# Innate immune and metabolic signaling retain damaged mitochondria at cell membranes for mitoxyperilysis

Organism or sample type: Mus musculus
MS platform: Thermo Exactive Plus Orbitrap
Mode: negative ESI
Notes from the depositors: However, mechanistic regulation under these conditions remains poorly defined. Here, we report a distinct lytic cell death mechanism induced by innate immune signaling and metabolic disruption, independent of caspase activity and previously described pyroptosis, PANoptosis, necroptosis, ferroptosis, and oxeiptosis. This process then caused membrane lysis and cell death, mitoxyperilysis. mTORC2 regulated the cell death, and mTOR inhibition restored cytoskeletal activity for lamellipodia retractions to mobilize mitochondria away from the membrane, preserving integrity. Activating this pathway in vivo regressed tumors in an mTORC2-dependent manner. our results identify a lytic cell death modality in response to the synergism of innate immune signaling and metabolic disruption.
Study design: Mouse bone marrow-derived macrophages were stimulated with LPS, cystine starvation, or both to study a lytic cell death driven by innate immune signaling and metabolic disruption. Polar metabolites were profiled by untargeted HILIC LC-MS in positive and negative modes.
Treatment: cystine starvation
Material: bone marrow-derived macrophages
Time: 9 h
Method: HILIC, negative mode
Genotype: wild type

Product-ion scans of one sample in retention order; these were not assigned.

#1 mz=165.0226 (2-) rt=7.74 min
78.9857,31 | 79.9571,29 | 80.9166,4 | 80.9650,11 | 94.9808,29 | 121.0297,16 | 128.5310,2 | 147.0449,3 | 157.6312,2 | 165.0229,100

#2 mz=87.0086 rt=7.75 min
53.6241,33 | 65.4744,35 | 66.7360,35 | 70.9882,33 | 74.8050,37 | 77.6171,35 | 87.0086,100

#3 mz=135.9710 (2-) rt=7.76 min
56.8909,1 | 79.9571,1 | 80.9650,6 | 105.9605,2 | 109.9421,9 | 135.9711,100

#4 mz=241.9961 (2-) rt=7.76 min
79.9570,25 | 140.0034,10 | 185.0151,8 | 197.9869,18 | 203.9655,36 | 208.0077,13 | 218.9763,100 | 237.0217,29 | 241.9966,12 | 252.0212,49

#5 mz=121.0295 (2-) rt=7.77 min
55.3398,1 | 66.0737,1 | 75.7221,1 | 78.1717,1 | 79.8959,1 | 81.8265,1 | 92.0268,1 | 107.8864,1 | 110.4790,1 | 121.0296,100

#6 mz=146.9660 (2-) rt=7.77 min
61.9879,100

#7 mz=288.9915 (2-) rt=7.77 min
204.9894,40 | 218.9863,100 | 224.9957,24 | 288.9917,10

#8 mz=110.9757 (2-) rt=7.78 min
66.7004,1 | 77.1992,1 | 79.9571,11 | 80.9648,2 | 82.2599,1 | 87.9801,1 | 95.9523,1 | 98.1056,1 | 100.6009,1 | 110.9758,100

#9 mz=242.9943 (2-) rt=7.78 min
79.9572,40 | 205.9623,16 | 208.0080,11 | 218.9764,17 | 220.9732,100 | 237.0215,29 | 252.0214,46 | 403.7069,10 | 419.3001,10 | 482.4099,10

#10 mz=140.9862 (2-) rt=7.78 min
59.0133,73 | 68.9977,5 | 80.9165,5 | 94.2654,3 | 94.9808,6 | 96.9601,15 | 97.9878,3 | 122.9758,60 | 129.2487,3 | 140.9865,100

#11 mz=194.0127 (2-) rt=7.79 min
73.9251,4 | 80.9649,14 | 86.0247,4 | 106.9807,5 | 122.4592,4 | 124.0075,32 | 167.9039,4 | 170.1189,4 | 170.8089,4 | 194.0130,100

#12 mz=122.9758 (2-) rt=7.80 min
64.9698,2 | 79.9571,55 | 94.9808,49 | 122.9759,100

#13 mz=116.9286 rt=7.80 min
99.9258,11 | 116.9286,100

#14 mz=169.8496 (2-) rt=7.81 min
71.4200,1 | 71.6081,1 | 73.6401,1 | 78.9185,7 | 80.9165,9 | 86.0501,1 | 98.0727,1 | 100.2480,1 | 169.8498,100 | 179.6603,1

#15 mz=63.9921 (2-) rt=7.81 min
63.9620,1 | 63.9921,100

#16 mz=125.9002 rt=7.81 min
57.9828,1 | 109.8735,1 | 119.1359,1 | 125.8999,100

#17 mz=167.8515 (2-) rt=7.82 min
50.8394,1 | 72.6769,1 | 78.9186,16 | 80.9649,2 | 91.6331,2 | 99.0584,1 | 128.0648,1 | 149.6381,1 | 164.0856,1 | 167.8517,100

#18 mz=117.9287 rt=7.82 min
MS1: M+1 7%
50.9514,1 | 68.9195,1 | 100.9259,12 | 117.9288,100

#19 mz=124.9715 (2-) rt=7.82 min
52.6779,2 | 81.9529,40 | 91.6339,3 | 94.9810,3 | 96.9766,46 | 96.9851,8 | 96.9931,11 | 124.9716,100 | 128.0709,2 | 143.3299,2

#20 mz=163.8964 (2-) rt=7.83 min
61.9878,45 | 68.7061,2 | 78.9186,100 | 84.9688,2 | 94.5370,3 | 101.0713,2 | 123.9332,2 | 136.4706,2 | 163.8966,19

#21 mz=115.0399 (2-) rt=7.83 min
71.0135,38 | 71.0498,100 | 97.9314,35 | 115.0403,69

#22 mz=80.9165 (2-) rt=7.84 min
80.9165,100

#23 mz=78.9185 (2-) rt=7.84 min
78.9186,100

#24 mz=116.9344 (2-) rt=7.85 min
99.9258,55 | 116.9344,100

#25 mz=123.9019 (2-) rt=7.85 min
73.4724,1 | 79.9571,12 | 80.9565,3 | 94.9807,5 | 95.9802,1 | 95.9842,5 | 102.6771,1 | 121.5132,1 | 123.9021,100 | 141.1519,1

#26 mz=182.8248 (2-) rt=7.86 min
65.5862,1 | 66.5428,1 | 78.9186,42 | 80.9166,48 | 80.9649,1 | 90.5778,1 | 95.6353,1 | 109.4384,1 | 160.7554,1 | 182.8250,100

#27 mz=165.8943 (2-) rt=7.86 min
61.9879,39 | 79.9570,16 | 80.9166,100 | 80.9649,5 | 106.9809,11 | 124.0076,5 | 165.8945,20

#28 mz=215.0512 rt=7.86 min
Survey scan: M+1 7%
138.9632,2 | 164.0967,2 | 215.0516,100

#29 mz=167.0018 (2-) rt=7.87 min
71.0135,4 | 78.9186,5 | 80.9649,100 | 167.0021,10

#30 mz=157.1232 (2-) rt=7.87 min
72.1246,3 | 78.9911,3 | 81.7632,3 | 81.9906,3 | 105.2249,3 | 114.9651,3 | 118.3711,3 | 142.0848,3 | 157.1235,100 | 168.2001,3

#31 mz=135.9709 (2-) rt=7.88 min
77.3554,1 | 80.9649,6 | 91.1064,1 | 101.6129,1 | 105.9604,3 | 109.9421,7 | 135.9711,100 | 146.9969,1

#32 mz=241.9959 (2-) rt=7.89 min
79.9570,11 | 197.9860,11 | 203.9655,21 | 208.0074,22 | 218.9762,100 | 237.0215,17 | 252.0209,61 | 323.7810,12 | 390.5204,12 | 400.1148,11

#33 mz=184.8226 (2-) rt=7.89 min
66.6148,1 | 80.9166,71 | 96.9600,6 | 107.2432,2 | 137.9458,1 | 184.8230,100 | 186.9710,1

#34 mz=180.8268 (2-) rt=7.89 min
78.9186,85 | 79.9571,5 | 80.9166,2 | 80.9648,2 | 99.9259,9 | 180.8272,100

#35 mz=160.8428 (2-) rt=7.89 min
78.9186,100 | 80.9166,97 | 160.8431,45

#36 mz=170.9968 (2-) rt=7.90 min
77.9899,1 | 80.9166,2 | 91.6329,1 | 96.9601,33 | 101.5490,1 | 142.0924,1 | 148.8961,1 | 161.2865,1 | 170.9970,100 | 182.6819,1

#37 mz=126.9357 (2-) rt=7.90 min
55.8597,3 | 72.9419,3 | 82.9458,100 | 92.7697,4 | 97.2859,3 | 126.9363,4 | 133.1623,3 | 134.6184,3 | 141.1888,4 | 143.4643,4

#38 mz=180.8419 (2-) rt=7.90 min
78.9186,60 | 79.9569,2 | 80.9164,2 | 99.9258,7 | 180.8422,100

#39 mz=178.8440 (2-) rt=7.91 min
78.9185,2 | 80.9165,1 | 80.9648,1 | 83.5099,1 | 94.4968,1 | 97.9313,1 | 99.9257,9 | 107.7206,1 | 135.0457,1 | 178.8442,100

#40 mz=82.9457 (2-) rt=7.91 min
56.5101,14 | 58.7895,14 | 60.7053,15 | 62.7642,14 | 63.3791,14 | 76.7513,14 | 76.7549,15 | 82.9458,100 | 87.0357,16 | 90.1488,14

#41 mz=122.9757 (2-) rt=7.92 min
59.0133,1 | 64.9697,2 | 79.9571,55 | 94.9808,49 | 122.9758,100

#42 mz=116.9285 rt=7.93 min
99.9259,12 | 116.9286,100

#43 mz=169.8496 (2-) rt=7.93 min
78.9186,6 | 80.9166,13 | 119.1315,1 | 169.8497,100

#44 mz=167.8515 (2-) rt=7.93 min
78.9186,18 | 80.9165,1 | 80.9649,3 | 91.6337,1 | 167.8517,100

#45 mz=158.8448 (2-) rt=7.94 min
71.0497,3 | 78.9186,100 | 114.9492,7 | 115.0401,11 | 116.9286,15 | 158.8452,27

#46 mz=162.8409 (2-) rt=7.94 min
80.9166,100 | 162.8411,24

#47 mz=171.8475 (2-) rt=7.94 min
57.3597,1 | 80.9166,16 | 81.4237,1 | 85.1077,1 | 94.0590,1 | 96.9601,2 | 159.0353,1 | 159.9051,1 | 167.3447,1 | 171.8479,100

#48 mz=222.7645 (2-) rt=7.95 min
70.8835,2 | 78.9185,3 | 80.9648,11 | 91.6333,3 | 104.7842,2 | 150.6555,3 | 156.3892,3 | 193.7817,3 | 201.9606,2 | 222.7649,100

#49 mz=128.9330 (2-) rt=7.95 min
55.5298,5 | 65.2369,4 | 72.8178,4 | 82.6463,5 | 84.9429,100 | 85.0292,25 | 88.4662,6 | 95.5924,5 | 135.9491,6 | 137.4051,5

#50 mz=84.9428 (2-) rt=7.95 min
65.6663,19 | 69.0223,23 | 84.9428,100 | 94.1530,18 | 94.9532,21

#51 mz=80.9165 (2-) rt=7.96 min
80.9166,100

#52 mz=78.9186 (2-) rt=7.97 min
78.9186,100

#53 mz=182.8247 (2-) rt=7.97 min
78.9187,40 | 79.9571,13 | 80.9166,42 | 80.9649,2 | 94.9808,11 | 115.9747,2 | 117.3637,2 | 128.6433,2 | 151.0076,2 | 182.8250,100

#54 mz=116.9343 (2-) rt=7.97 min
99.9258,50 | 116.9345,100

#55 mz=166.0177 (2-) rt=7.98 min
61.9878,12 | 79.9570,10 | 80.9166,25 | 80.9648,5 | 91.2095,1 | 102.0561,2 | 103.9449,1 | 106.9808,4 | 124.0073,2 | 166.0181,100

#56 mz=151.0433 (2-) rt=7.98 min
65.2663,2 | 79.9571,22 | 80.9649,23 | 91.6322,3 | 107.4011,3 | 128.8179,2 | 129.8219,2 | 133.9477,2 | 141.4421,2 | 151.0437,100

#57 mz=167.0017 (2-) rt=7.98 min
71.0134,3 | 78.9187,7 | 80.9650,100 | 134.9758,2 | 167.0021,10

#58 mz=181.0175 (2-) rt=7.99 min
78.9186,6 | 79.9571,38 | 80.9165,6 | 80.9649,4 | 87.0450,11 | 99.9258,10 | 148.9914,15 | 165.5251,3 | 181.0178,100 | 189.2125,3

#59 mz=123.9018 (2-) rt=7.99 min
67.2490,1 | 69.5549,1 | 79.9571,9 | 80.9565,3 | 94.9807,5 | 95.9803,1 | 95.9842,3 | 109.5426,1 | 123.9021,100 | 133.7047,1

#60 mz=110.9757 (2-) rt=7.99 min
62.9346,1 | 69.7832,1 | 79.9571,8 | 90.6296,1 | 95.9344,2 | 95.9522,2 | 95.9671,1 | 98.4012,1 | 110.9758,100 | 129.6676,1

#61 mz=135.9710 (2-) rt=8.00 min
79.9570,1 | 80.9649,6 | 105.9604,2 | 108.0455,1 | 109.9420,8 | 123.5716,1 | 135.9711,100

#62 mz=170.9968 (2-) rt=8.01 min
73.0442,1 | 79.9570,1 | 86.7905,1 | 91.6328,1 | 94.8208,1 | 96.9601,33 | 113.0242,1 | 116.4560,1 | 164.3053,1 | 170.9971,100

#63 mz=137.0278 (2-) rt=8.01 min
78.9186,1 | 79.9571,37 | 80.9650,1 | 91.6339,3 | 93.0345,6 | 137.0279,100

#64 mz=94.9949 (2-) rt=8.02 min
74.1771,2 | 79.9571,71 | 81.4090,2 | 87.8512,2 | 91.6340,2 | 91.6414,2 | 94.9950,100 | 100.3136,2 | 105.2889,2 | 110.2877,2

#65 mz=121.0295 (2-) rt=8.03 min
70.5871,1 | 71.5891,1 | 73.9214,1 | 79.3678,1 | 91.6341,1 | 106.7913,1 | 108.0217,1 | 119.4076,1 | 121.0296,100 | 138.9710,1

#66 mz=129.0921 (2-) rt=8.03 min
85.0293,20 | 85.0656,79 | 101.0609,52 | 129.0922,100

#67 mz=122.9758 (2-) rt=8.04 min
64.9698,2 | 79.9571,66 | 94.9808,50 | 122.9759,100

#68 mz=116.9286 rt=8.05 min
99.9258,11 | 116.9286,100

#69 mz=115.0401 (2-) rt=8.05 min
69.0341,2 | 71.0135,5 | 71.0498,25 | 78.9672,1 | 87.0448,2 | 97.9313,3 | 107.7751,1 | 115.0401,100 | 134.4395,1

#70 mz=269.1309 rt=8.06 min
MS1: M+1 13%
62.9636,100 | 72.9927,2 | 236.1797,3 | 269.1311,50

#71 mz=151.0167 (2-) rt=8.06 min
65.6524,4 | 71.0498,6 | 79.6058,4 | 79.9571,5 | 80.9650,100 | 107.0502,9 | 114.7197,4 | 115.0402,40 | 136.0167,6 | 137.8147,4

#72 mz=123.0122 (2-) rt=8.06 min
64.9698,4 | 79.9571,100 | 94.9808,78 | 123.0122,33

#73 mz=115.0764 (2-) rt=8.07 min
65.0406,3 | 69.0341,6 | 71.0135,23 | 71.0498,87 | 87.0450,11 | 97.0295,4 | 97.9313,13 | 115.0765,100 | 120.0862,3 | 134.8730,3

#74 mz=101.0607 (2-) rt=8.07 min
57.0339,2 | 71.0498,1 | 101.0608,100 | 119.9896,1

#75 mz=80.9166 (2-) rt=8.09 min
80.9166,100 | 80.9649,1

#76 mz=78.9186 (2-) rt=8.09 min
63.9620,1 | 78.9186,100

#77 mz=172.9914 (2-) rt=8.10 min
59.0133,2 | 79.9570,5 | 85.0658,1 | 97.0295,3 | 98.0009,7 | 101.0609,2 | 109.0294,2 | 115.0401,8 | 127.1129,2 | 172.9915,100

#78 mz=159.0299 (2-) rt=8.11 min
71.0498,73 | 87.0450,100 | 101.0607,7 | 113.0972,12 | 114.9493,14 | 115.0401,8 | 115.0765,19 | 116.9286,31 | 123.9021,17 | 159.0302,12

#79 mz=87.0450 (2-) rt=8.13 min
87.0086,9 | 87.0450,100

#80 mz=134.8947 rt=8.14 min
91.0553,7 | 99.9258,1 | 134.8948,100

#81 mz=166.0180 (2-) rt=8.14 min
79.9571,12 | 80.9650,3 | 102.0560,2 | 106.9809,6 | 108.0455,3 | 122.0249,2 | 124.0074,3 | 124.0517,2 | 138.0562,9 | 166.0182,100

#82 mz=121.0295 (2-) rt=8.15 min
78.3469,1 | 121.0296,100

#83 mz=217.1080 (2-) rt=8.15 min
59.0133,4 | 85.0657,6 | 93.0345,14 | 96.9601,8 | 137.0245,100 | 217.1083,9

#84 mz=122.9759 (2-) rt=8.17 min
64.9698,2 | 79.9571,61 | 94.9808,51 | 122.9759,100

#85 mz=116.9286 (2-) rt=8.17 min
59.0133,9 | 71.0499,1 | 73.0292,1 | 99.9259,11 | 116.9286,100

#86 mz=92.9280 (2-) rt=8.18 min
77.9778,3 | 92.9280,100

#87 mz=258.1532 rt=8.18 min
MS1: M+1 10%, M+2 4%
54.9413,13 | 127.0515,21 | 186.1253,100 | 188.9557,17 | 243.0691,17 | 251.1750,19

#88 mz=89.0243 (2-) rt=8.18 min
57.8249,1 | 71.0134,3 | 87.0086,1 | 89.0243,100 | 100.0337,1 | 103.6729,1 | 108.1931,1

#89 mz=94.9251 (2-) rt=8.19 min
67.0297,4 | 76.9697,3 | 79.9571,58 | 94.9251,100

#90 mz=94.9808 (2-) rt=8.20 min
67.0297,3 | 76.9697,2 | 79.9571,30 | 94.9808,100

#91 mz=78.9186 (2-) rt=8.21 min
63.9619,6 | 78.9186,100

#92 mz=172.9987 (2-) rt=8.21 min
59.0133,14 | 71.0498,3 | 111.0817,2 | 115.0401,100 | 127.1130,4 | 172.9989,3

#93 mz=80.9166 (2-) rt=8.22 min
80.9166,100 | 80.9649,2

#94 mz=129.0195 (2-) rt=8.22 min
57.0340,19 | 69.0341,7 | 71.0134,9 | 85.0293,100 | 85.0657,15 | 111.0452,10 | 129.0194,12

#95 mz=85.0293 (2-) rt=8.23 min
59.1236,2 | 61.1981,2 | 66.3758,2 | 68.1633,2 | 85.0293,100 | 91.6332,11 | 103.4815,2

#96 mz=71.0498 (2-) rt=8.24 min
51.0672,2 | 53.0027,2 | 58.5281,2 | 69.0342,10 | 71.0498,100 | 75.7801,2 | 81.3561,2 | 83.4550,2 | 88.5940,2

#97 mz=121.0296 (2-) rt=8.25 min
61.9878,1 | 92.0267,1 | 121.0296,100

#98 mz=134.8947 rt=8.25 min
99.9258,1 | 134.8947,100

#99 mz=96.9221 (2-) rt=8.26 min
55.0182,5 | 69.0342,2 | 70.8236,1 | 77.3794,1 | 78.9587,1 | 81.9529,11 | 90.3400,1 | 91.6320,8 | 91.6351,3 | 96.9221,100

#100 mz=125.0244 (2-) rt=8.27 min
55.0183,4 | 79.9571,1 | 81.0343,2 | 81.9529,9 | 94.9808,2 | 96.9767,7 | 96.9930,2 | 97.0294,6 | 125.0245,100
